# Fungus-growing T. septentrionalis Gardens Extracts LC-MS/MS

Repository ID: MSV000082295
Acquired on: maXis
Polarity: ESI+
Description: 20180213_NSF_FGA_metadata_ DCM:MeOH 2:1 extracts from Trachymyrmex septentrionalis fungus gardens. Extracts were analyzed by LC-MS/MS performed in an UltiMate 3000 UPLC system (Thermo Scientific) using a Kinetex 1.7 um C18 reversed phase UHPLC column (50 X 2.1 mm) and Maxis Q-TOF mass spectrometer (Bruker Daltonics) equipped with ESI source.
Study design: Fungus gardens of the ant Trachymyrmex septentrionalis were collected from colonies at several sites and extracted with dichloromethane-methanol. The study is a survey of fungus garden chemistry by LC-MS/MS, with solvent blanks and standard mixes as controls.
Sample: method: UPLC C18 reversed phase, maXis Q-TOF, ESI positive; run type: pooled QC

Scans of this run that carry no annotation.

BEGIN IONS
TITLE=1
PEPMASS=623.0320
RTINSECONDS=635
125.9937 12
164.9570 12
186.9714 15
232.9069 13
245.9215 12
267.9355 11
287.9714 14
311.9209 10
349.9757 16
351.9597 28
352.0013 12
371.9704 12
393.9676 11
413.9778 13
414.9561 17
416.0096 14
416.9410 12
434.9711 18
455.9884 13
475.9878 21
477.9848 35
478.0209 19
539.9429 21
540.0081 100
558.0145 13
602.0374 16
621.4392 13
623.0341 85
END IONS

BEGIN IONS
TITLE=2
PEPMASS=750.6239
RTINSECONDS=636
99.0344 8
107.0883 5
117.9657 5
133.9697 4
205.1752 4
241.2293 4
303.2937 3
336.1213 4
348.2313 3
480.3807 3
487.2624 3
488.3829 8
489.4050 5
494.3707 3
494.4844 5
545.5046 4
575.4467 2
660.2868 3
679.4534 3
681.2745 3
682.3021 3
702.0012 3
747.2728 2
748.5234 2
748.5799 3
748.6323 4
748.6996 3
750.6265 100
END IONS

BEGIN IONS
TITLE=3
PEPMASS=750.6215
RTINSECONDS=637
115.9763 2
145.1167 4
148.9487 2
159.1164 3
189.0010 3
239.1682 3
239.2370 3
242.2172 3
249.1360 3
267.0830 2
328.1743 2
377.2042 2
488.3832 4
490.3897 3
536.0252 2
575.5048 2
602.5275 3
618.5861 2
658.2719 2
659.3148 2
661.5259 2
662.2274 3
708.9402 2
747.4853 3
748.4728 2
748.6142 6
748.6769 2
750.6221 100
END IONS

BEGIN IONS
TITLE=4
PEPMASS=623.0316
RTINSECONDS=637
102.0438 14
117.9599 11
186.0125 9
212.9170 10
271.9313 9
273.9646 12
277.1597 10
329.9632 11
349.9578 15
393.9619 13
411.9888 10
413.9702 39
415.9758 20
433.9825 12
455.9274 14
455.9922 26
477.9334 11
477.9851 42
479.9805 9
494.0292 9
540.0088 100
541.0211 12
558.0142 49
602.0091 10
620.3323 9
621.3264 11
621.4160 11
623.0314 98
END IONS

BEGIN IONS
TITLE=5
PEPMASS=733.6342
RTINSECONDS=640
107.0844 3
123.1179 2
144.1024 5
163.1128 2
187.0300 2
236.1459 36
239.2349 3
241.0569 3
266.9506 3
315.0931 2
347.1846 2
369.3170 2
456.3645 11
456.4505 3
457.4150 2
472.3592 2
474.3737 100
475.3789 13
477.9442 2
480.3663 8
481.3619 3
498.3712 36
499.3303 3
499.3748 5
701.5695 4
701.6150 2
702.5942 3
733.6279 3
END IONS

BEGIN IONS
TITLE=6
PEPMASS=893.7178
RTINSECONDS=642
146.9924 12
208.0724 18
240.2230 18
290.1408 9
319.2249 14
530.9846 7
548.4719 14
575.4986 5
597.4965 10
637.5048 13
652.3999 6
671.5348 8
680.9788 12
705.4871 4
737.6046 7
757.4681 5
758.6100 9
759.2808 9
759.6286 5
828.6994 6
854.9684 9
890.4929 10
893.7191 100
END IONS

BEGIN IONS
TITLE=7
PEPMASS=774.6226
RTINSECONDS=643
184.0455 13
184.0759 9
195.0108 13
217.1549 12
263.2332 13
333.2386 9
343.0910 13
389.2156 11
436.2498 14
437.1859 10
443.7159 5
459.3654 8
577.5208 19
580.5320 5
645.8510 18
671.1625 7
686.0322 7
713.4379 9
717.2352 10
727.4496 11
739.3408 13
739.4119 8
759.4783 12
771.3752 10
774.6180 100
END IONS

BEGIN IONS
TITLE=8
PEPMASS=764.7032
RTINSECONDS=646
120.9744 13
125.0079 12
144.1090 17
162.1097 13
164.0100 23
236.1625 37
339.3067 17
357.0986 14
481.3927 17
482.4050 14
498.4081 56
499.3760 18
499.4143 17
500.3638 25
500.4210 62
501.2601 12
501.3698 27
501.4188 17
502.4401 58
664.4631 14
673.6247 13
674.5919 31
687.5954 18
761.6599 14
762.5582 12
762.6132 26
762.6963 100
762.7503 15
END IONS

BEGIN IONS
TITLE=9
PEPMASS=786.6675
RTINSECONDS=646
165.1677 9
184.0848 100
185.0800 14
198.0578 8
273.1295 7
415.3064 17
417.3253 7
419.2238 9
419.2769 8
434.9282 8
438.3575 7
446.3853 6
485.2167 6
529.3936 7
554.8840 8
697.5711 12
698.5594 8
699.5856 13
699.6227 9
701.6224 6
710.5940 5
725.6506 7
727.5787 7
739.4617 9
770.5774 10
782.5148 9
783.2169 6
783.4813 7
END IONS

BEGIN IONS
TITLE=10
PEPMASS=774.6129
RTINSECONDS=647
147.9967 10
184.0064 12
184.0715 17
194.9896 14
196.0045 12
263.1359 10
272.9337 21
299.0638 15
371.0980 11
404.9621 12
405.3715 11
457.0335 16
477.2170 9
507.1800 12
535.2113 13
560.3680 11
608.3981 13
637.3621 7
655.0385 9
664.5419 9
703.6207 8
706.9697 12
709.1584 9
771.5438 12
771.6027 13
772.5212 14
772.5903 19
774.6165 100
END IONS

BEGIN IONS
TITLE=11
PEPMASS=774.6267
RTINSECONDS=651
111.0783 10
127.9993 9
149.1271 18
249.1084 7
378.2764 7
495.3805 18
541.1899 9
575.3259 8
579.5117 9
595.4876 7
603.4259 8
661.3438 8
675.4610 6
677.4662 5
685.5049 7
685.6462 7
696.7744 5
698.5304 5
756.0000 6
774.6329 100
END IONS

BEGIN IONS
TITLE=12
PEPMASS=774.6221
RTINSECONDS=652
99.0765 15
185.0775 11
190.1244 10
191.0052 9
195.0031 28
211.8628 6
268.9995 15
281.2108 11
384.2334 10
402.3803 12
423.1327 9
494.3903 7
515.3082 10
549.4781 5
685.3458 11
704.5884 17
708.3721 7
752.5827 11
771.4108 8
771.5042 9
771.6464 8
772.0098 13
772.9376 6
774.6151 100
END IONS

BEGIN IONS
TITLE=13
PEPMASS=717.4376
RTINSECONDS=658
162.1172 15
172.0496 12
180.0770 15
194.9955 27
205.2003 27
327.2215 11
337.1098 18
339.3045 9
342.1926 17
372.1260 9
382.1871 13
437.1936 11
459.0211 15
461.1995 46
462.0048 14
462.1376 12
578.0016 13
591.9874 18
617.5023 13
629.6424 11
633.2710 16
651.5336 9
676.9883 21
679.5793 13
714.5472 10
714.7784 11
715.5812 12
717.4433 100
END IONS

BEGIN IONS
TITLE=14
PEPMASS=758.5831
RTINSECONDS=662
126.0935 5
142.1241 6
144.1008 7
175.0156 8
184.0718 5
185.9915 8
186.9851 5
347.2444 5
391.2813 8
393.3081 11
417.3089 5
420.3374 8
498.3877 7
500.3929 9
591.4741 5
655.5400 9
671.5132 100
672.5157 45
673.4256 6
673.5312 53
674.5332 17
684.5460 29
685.5422 20
686.5560 15
755.5320 6
756.5161 12
756.9867 5
758.5765 37
END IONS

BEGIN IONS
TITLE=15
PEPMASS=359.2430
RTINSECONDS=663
167.0416 10
270.0693 15
318.9701 13
357.1809 12
359.2381 100
END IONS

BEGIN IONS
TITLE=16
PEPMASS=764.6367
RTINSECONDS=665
145.1081 14
184.0812 19
191.9947 12
195.0111 11
236.1467 54
236.1990 10
301.0255 11
392.6941 10
436.4116 14
482.3896 22
498.3701 53
499.3853 38
500.3875 89
500.4412 21
501.4138 19
502.4132 47
602.5038 9
673.5344 17
674.5353 29
674.5959 20
686.5594 19
687.5575 10
698.3438 10
735.2850 11
761.6305 14
762.5085 12
762.6255 100
764.6400 71
END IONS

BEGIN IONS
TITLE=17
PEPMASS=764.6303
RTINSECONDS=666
118.1226 15
130.0889 9
162.1184 9
164.0068 17
184.0807 27
184.2137 9
236.1494 36
391.2858 14
416.2987 12
480.4100 12
482.3636 13
482.4069 15
483.3825 11
484.3502 11
498.3854 61
499.4037 22
500.3914 69
501.4015 29
502.4083 49
503.4229 23
673.5627 14
674.5307 21
674.5724 26
675.5757 10
730.6034 12
760.5945 16
760.6373 13
762.6157 100
END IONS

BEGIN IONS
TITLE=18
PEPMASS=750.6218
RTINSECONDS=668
99.1191 2
116.0660 1
127.0785 3
228.9914 2
301.2125 1
445.3452 1
470.3724 2
488.3873 2
489.4065 2
494.3603 2
498.3427 2
512.3888 2
574.5922 2
575.5184 3
577.5078 2
659.2784 1
681.3210 2
701.5030 1
707.3688 1
709.3566 2
725.8186 2
743.1846 1
744.8142 1
747.5637 1
747.6411 1
748.4638 2
748.6058 3
750.6223 100
END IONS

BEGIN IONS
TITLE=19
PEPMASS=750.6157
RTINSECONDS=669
97.1001 52
144.1007 65
165.1658 53
185.8925 51
262.9662 82
265.9717 56
301.9822 55
397.8065 29
439.3028 37
460.9733 43
469.2285 83
470.4023 40
488.4028 50
502.4066 67
504.3741 41
611.3825 42
631.5599 38
682.6837 56
691.7709 30
693.0502 53
722.5293 34
725.8096 71
740.9883 46
744.9452 34
746.6735 46
746.9978 52
748.4861 35
748.6253 100
END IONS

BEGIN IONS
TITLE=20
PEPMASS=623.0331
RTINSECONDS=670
167.9290 12
168.0030 20
226.9737 12
227.9828 10
229.9192 11
245.9398 11
252.9207 10
292.9247 12
333.9610 13
335.1544 11
351.2594 13
352.9571 16
393.9696 14
411.9885 11
413.9468 10
415.0451 12
415.9674 11
435.9917 12
455.9760 18
475.9979 17
477.9917 30
540.0052 100
557.9875 15
558.0171 32
561.3353 11
620.2819 12
621.3955 11
623.0339 100
END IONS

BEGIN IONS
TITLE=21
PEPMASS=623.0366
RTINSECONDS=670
108.9928 17
247.9304 13
250.9162 16
252.9308 13
272.9220 15
287.9413 15
289.9423 30
291.9357 14
312.0016 13
316.9514 16
331.9599 24
333.9643 15
343.2701 20
413.9826 15
415.9679 35
455.9909 24
475.9933 25
477.9145 13
478.0015 38
538.0203 13
540.0045 100
540.1450 18
541.0082 24
558.0314 28
619.4371 23
620.4797 15
621.3910 16
621.4416 28
END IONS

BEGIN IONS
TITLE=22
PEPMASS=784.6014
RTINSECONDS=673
146.9813 5
183.9250 6
184.0732 100
185.0830 6
207.0235 6
229.1040 5
345.2347 5
465.0520 4
486.9955 4
501.0090 4
508.9921 4
556.0301 5
599.4492 4
663.9323 5
683.9712 4
697.5010 7
697.5328 8
698.5412 6
699.5329 9
699.5818 4
722.5615 5
723.4879 4
739.3796 4
739.4358 9
741.4511 11
763.0150 5
782.5839 5
784.5970 5
END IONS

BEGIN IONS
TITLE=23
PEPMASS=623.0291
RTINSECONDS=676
208.9639 11
229.9325 12
269.9958 12
285.9546 9
289.9796 12
290.9350 8
310.0029 7
340.3535 7
349.9532 9
351.9638 26
353.9273 8
370.9567 7
372.9679 11
393.9665 31
395.9461 7
413.9767 10
415.9640 9
417.2303 13
433.9565 8
455.9788 24
477.9852 50
478.0727 7
496.9604 8
540.0125 64
540.9945 11
557.9999 27
620.4476 7
623.0366 100
END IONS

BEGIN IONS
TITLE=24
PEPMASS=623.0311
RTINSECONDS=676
112.1184 18
125.0026 14
125.9919 16
173.1292 12
227.9223 21
288.8941 13
290.9110 13
351.9431 21
352.9503 15
353.0010 12
380.8332 14
395.9593 24
415.9679 31
455.9786 45
457.9878 14
475.9922 58
477.9374 12
477.9958 63
478.8864 17
478.9911 17
493.7830 13
520.0095 14
540.0086 100
558.0087 28
558.0468 14
560.0154 21
621.3272 12
623.0228 90
END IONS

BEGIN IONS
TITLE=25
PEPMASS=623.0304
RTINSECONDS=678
168.0095 8
206.9779 7
289.9486 16
292.9238 8
329.9611 8
333.9466 7
351.9590 17
354.9794 9
373.9540 19
393.9619 16
395.8906 8
411.3708 11
413.9799 19
416.0054 16
419.9930 8
456.0070 8
477.9952 15
480.0035 8
485.1506 8
493.9913 8
540.0026 51
541.0037 12
558.0270 28
558.1290 10
559.0350 10
602.0231 7
621.2477 8
623.0310 100
END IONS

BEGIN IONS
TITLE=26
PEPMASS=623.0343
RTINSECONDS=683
244.9132 11
259.2565 16
273.0330 11
274.9356 12
285.9644 11
289.9413 20
289.9998 12
349.2837 10
351.9663 18
353.9607 16
393.9912 11
405.9438 11
414.1391 11
414.9709 13
415.9726 13
416.9829 10
456.0005 19
473.2407 11
475.9976 23
477.0113 14
478.0145 13
493.9825 10
540.0048 100
541.0365 10
542.0084 10
558.1099 13
559.0586 11
623.0388 95
END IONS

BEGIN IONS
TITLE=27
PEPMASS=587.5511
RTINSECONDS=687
119.9564 10
297.0790 4
370.9898 6
447.4651 8
497.1253 4
519.0488 6
587.5565 100
END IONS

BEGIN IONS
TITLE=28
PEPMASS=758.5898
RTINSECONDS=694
164.9268 4
184.0793 16
186.0724 5
303.2240 5
335.0434 5
343.2452 5
394.3362 5
395.3047 4
415.2839 4
421.3518 5
498.3741 12
499.3932 5
500.4053 6
501.3844 5
502.3848 4
516.3427 4
671.5231 100
672.5350 53
673.5428 28
674.5334 12
684.5697 17
685.5511 5
685.5966 5
686.5814 5
699.5347 8
756.5087 10
757.0125 15
758.5887 32
END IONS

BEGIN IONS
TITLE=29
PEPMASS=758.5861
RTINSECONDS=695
113.0609 7
184.0487 7
184.0719 16
236.1503 10
255.8195 6
394.2836 5
412.3632 5
480.4071 9
498.3802 22
500.3557 5
500.3928 10
502.3397 5
655.4590 5
655.5191 6
671.5227 100
671.6160 5
672.4684 5
672.5189 31
673.5353 49
674.5414 11
684.5514 24
685.5477 12
686.5471 11
699.5072 5
755.4276 5
756.4803 11
756.9722 6
758.5959 47
END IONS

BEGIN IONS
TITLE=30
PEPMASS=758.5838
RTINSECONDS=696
113.0612 5
142.1274 7
167.9893 5
184.0739 9
185.0831 4
209.0573 5
221.0801 4
244.1589 4
271.9953 5
319.2609 4
365.3630 4
391.2918 7
393.3007 7
415.2736 5
480.3651 6
482.4116 6
498.3408 6
498.3793 19
499.3781 5
500.4013 11
671.5200 100
672.5245 26
673.5309 15
674.5329 11
684.5496 9
686.5584 10
700.5363 8
758.5784 36
END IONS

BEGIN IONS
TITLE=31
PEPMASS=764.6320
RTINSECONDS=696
95.0888 12
119.1124 8
123.1165 7
165.1594 10
184.0704 6
236.1557 27
237.1519 11
411.7732 7
417.2926 6
482.3752 6
484.4160 7
498.3358 10
498.3808 40
499.3781 12
500.3937 41
501.3908 20
502.3995 28
502.4491 6
590.9880 8
622.5201 7
650.2712 7
673.5285 22
674.5499 36
737.4849 6
760.6002 9
762.3905 6
762.6283 100
764.6347 82
END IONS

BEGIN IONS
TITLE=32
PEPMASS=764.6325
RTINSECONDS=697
125.0780 10
213.0702 10
217.2008 9
222.1313 8
236.1473 27
237.1555 15
238.1565 9
480.3464 14
480.3802 13
482.3766 17
484.3927 15
498.3817 72
499.3754 13
500.4061 53
501.4037 30
502.4106 35
503.4084 10
517.3334 9
607.3908 10
674.5320 26
675.5615 8
686.5970 11
697.3484 8
701.9993 11
761.5801 9
762.5327 8
762.6244 100
764.6354 54
END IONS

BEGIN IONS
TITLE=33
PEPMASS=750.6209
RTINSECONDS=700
116.0678 4
142.9487 4
221.2459 5
236.1446 6
250.2149 3
328.1482 3
355.2745 3
395.9870 3
434.4862 2
449.3922 4
470.3971 3
475.3239 5
488.3746 3
495.2744 4
498.3780 4
509.2739 3
575.5017 3
617.3406 4
653.5310 5
659.5096 2
688.3892 2
701.5045 2
708.9941 3
710.9890 3
747.4858 4
747.6745 3
748.6187 5
750.6127 100
END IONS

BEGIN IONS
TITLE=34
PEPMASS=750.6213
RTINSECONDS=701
144.1063 2
162.0365 2
163.1436 3
265.1324 2
321.1320 1
336.1123 1
431.9823 2
461.3757 3
470.3936 2
481.3913 2
486.3903 2
487.3712 1
488.3883 4
489.4246 3
494.3716 4
498.4029 3
522.0151 2
533.0076 2
673.5871 2
681.2240 2
703.5614 1
707.0262 2
708.0188 2
746.6367 2
747.4728 2
748.6020 4
748.6567 1
750.6189 100
END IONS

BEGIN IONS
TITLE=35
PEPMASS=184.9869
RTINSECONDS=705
98.9638 30
99.9716 28
100.9572 20
116.9729 100
117.9804 46
118.9656 35
119.9761 29
120.9605 8
126.9648 56
127.9748 45
129.9701 34
132.9367 12
140.9937 6
163.9814 13
169.0477 9
END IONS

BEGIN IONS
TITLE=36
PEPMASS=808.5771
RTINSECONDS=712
115.9612 18
135.9818 17
140.9726 11
146.9825 100
200.1971 9
204.1028 12
206.0171 10
338.1454 10
445.2609 12
467.2444 23
538.9880 12
575.5120 10
603.4589 13
603.5529 14
604.5421 30
606.5537 9
625.5098 84
626.4402 14
626.5045 12
626.5756 17
739.0850 15
743.9969 9
748.6503 12
750.5189 22
765.4254 15
783.1972 12
806.5618 14
808.5835 50
END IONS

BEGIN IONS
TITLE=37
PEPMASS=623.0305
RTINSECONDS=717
135.9706 11
202.9738 10
209.0890 12
232.9246 12
289.9431 12
289.9952 10
310.9278 17
312.0094 16
336.9630 13
339.1866 11
342.0233 10
354.9411 12
395.9673 20
413.9731 23
415.9612 27
455.9761 18
458.9810 12
475.9911 18
477.9881 22
478.0872 13
540.0063 100
541.9688 12
558.0129 48
558.0530 11
603.4575 12
619.4108 17
621.4133 12
623.0266 95
END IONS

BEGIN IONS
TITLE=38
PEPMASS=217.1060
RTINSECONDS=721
134.0969 9
156.0654 12
166.0725 4
172.1080 12
188.1286 9
217.1045 100
END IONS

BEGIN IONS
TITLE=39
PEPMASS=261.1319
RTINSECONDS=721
145.0844 99
149.0615 100
162.1286 58
164.1089 73
166.1175 92
171.1343 91
232.1594 62
259.2030 76
END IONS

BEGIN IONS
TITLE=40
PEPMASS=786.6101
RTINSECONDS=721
177.0004 5
184.0489 6
184.0740 100
185.0793 8
192.0087 5
203.0433 5
260.9747 3
393.1904 4
461.2025 4
579.5184 6
600.5043 6
603.5560 3
681.5170 2
697.3990 3
697.4603 5
697.5245 3
697.5698 11
698.5245 4
699.5435 16
700.5881 4
710.5494 4
713.5167 3
739.4299 3
750.7178 3
782.6746 3
783.2225 12
783.8016 3
784.1002 4
END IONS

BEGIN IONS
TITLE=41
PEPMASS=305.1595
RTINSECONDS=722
95.0854 11
225.1322 5
239.1597 11
246.1433 10
273.2141 10
303.1580 10
305.1612 100
END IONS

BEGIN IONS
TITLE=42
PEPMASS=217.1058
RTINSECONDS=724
115.0301 10
132.0587 7
159.0895 8
201.1408 6
217.1086 100
END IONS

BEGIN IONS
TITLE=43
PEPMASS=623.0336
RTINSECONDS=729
125.9949 5
248.9217 6
287.9541 5
289.9461 5
290.9334 6
291.9366 8
292.9220 5
329.9548 5
331.9565 13
351.9622 16
352.9552 5
371.9717 7
393.9722 24
395.9658 6
413.9801 9
415.9744 12
416.9659 6
455.9845 15
457.9784 5
475.9937 26
477.0025 5
477.9907 21
478.9731 7
494.0201 5
540.0090 65
541.0096 19
558.0156 25
623.0289 100
END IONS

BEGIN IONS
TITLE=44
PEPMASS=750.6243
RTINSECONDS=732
117.0768 4
120.9724 4
128.0798 3
134.9989 3
184.0627 2
198.8632 3
217.1906 2
224.0060 2
261.0428 2
281.8712 2
348.7852 2
354.7849 2
381.1551 2
445.7733 3
498.3809 2
564.5083 2
575.4819 2
575.5218 2
577.4678 2
577.5218 4
598.5073 2
605.5616 3
638.7531 2
660.2667 2
710.4750 2
715.4155 2
748.5908 4
750.6239 100
END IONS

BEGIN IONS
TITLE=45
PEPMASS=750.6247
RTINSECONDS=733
95.0874 5
97.0625 3
109.1036 3
158.9650 3
201.8633 3
218.9188 2
226.9427 3
236.1320 3
247.2482 4
279.0887 3
310.8325 2
312.9687 2
352.8907 4
353.7828 4
362.9324 2
383.2140 2
386.8663 2
466.8933 2
478.1987 3
481.2484 2
495.3714 3
500.3611 3
538.3498 2
559.1309 3
577.5162 2
748.4937 3
748.6093 5
750.6202 100
END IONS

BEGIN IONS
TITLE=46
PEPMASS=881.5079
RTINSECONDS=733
197.2267 3
261.2132 3
283.0249 4
286.9921 100
287.1264 3
287.9957 4
291.2287 2
304.9981 8
328.2237 2
344.8672 3
437.1948 3
437.2383 3
463.2216 3
468.2694 3
472.2265 3
577.5081 3
603.5699 2
625.2488 2
628.2892 2
628.5374 3
739.4239 3
750.4341 3
809.5921 2
810.6056 3
879.5008 9
879.7533 4
879.9454 3
881.5145 41
END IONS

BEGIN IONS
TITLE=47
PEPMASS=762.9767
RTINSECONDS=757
214.9174 20
288.9428 18
315.8556 13
336.8033 16
337.8808 11
393.9632 26
443.8970 21
455.9851 16
478.0110 16
539.9583 12
540.0141 40
582.0225 12
602.0185 54
609.7291 13
622.0623 20
642.7451 12
654.6122 15
675.9688 25
677.9632 100
678.9420 12
695.9822 48
696.9620 13
705.9757 27
719.9559 16
721.9526 63
722.9365 19
722.9787 20
739.9699 40
END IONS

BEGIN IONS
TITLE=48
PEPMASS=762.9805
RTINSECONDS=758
230.9024 10
239.0939 6
263.8834 7
318.7912 14
333.9363 9
481.6827 7
503.0160 8
507.9211 7
589.9507 7
602.0115 22
603.0267 15
622.0426 18
657.9762 9
677.9684 100
678.9707 15
693.9604 8
693.9993 7
695.9785 55
696.9689 11
705.9933 7
715.9868 8
721.7941 7
721.8696 7
721.9525 59
722.9337 8
729.9487 7
739.9650 42
757.5626 9
END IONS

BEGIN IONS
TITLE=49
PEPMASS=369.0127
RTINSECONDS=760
100.9657 84
114.9309 68
115.9802 83
129.8845 70
142.9658 60
172.1224 81
191.8610 71
229.9396 76
254.8127 76
270.9839 100
280.8204 71
280.9678 56
288.3614 87
289.9449 60
289.9799 56
290.9850 83
300.9786 66
310.0104 97
339.0099 67
END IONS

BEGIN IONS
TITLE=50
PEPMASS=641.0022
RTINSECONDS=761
215.9130 50
230.8984 43
316.7935 27
318.7893 40
320.8157 32
347.8024 47
403.2047 29
424.8431 36
437.8525 65
446.7656 34
449.7291 55
486.6922 40
490.2165 51
513.7485 40
513.8979 47
520.4583 51
534.3592 41
537.9772 40
539.9706 26
554.7400 34
555.6780 29
556.9758 39
578.7474 46
601.9811 33
602.0277 100
603.0777 53
622.0016 43
623.0171 28
END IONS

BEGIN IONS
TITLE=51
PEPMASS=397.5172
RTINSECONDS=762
113.9660 22
115.8833 13
115.9577 100
133.9698 66
151.9791 22
229.9241 20
256.9717 16
271.9263 20
285.9715 14
295.9791 13
297.9874 15
298.9764 50
305.9799 15
306.9780 23
307.9727 20
308.9734 18
316.9884 23
326.7876 14
336.9850 25
337.9855 14
348.9859 15
351.3990 16
352.9480 21
358.9660 14
372.9485 14
373.9639 17
393.9678 13
395.9631 28
END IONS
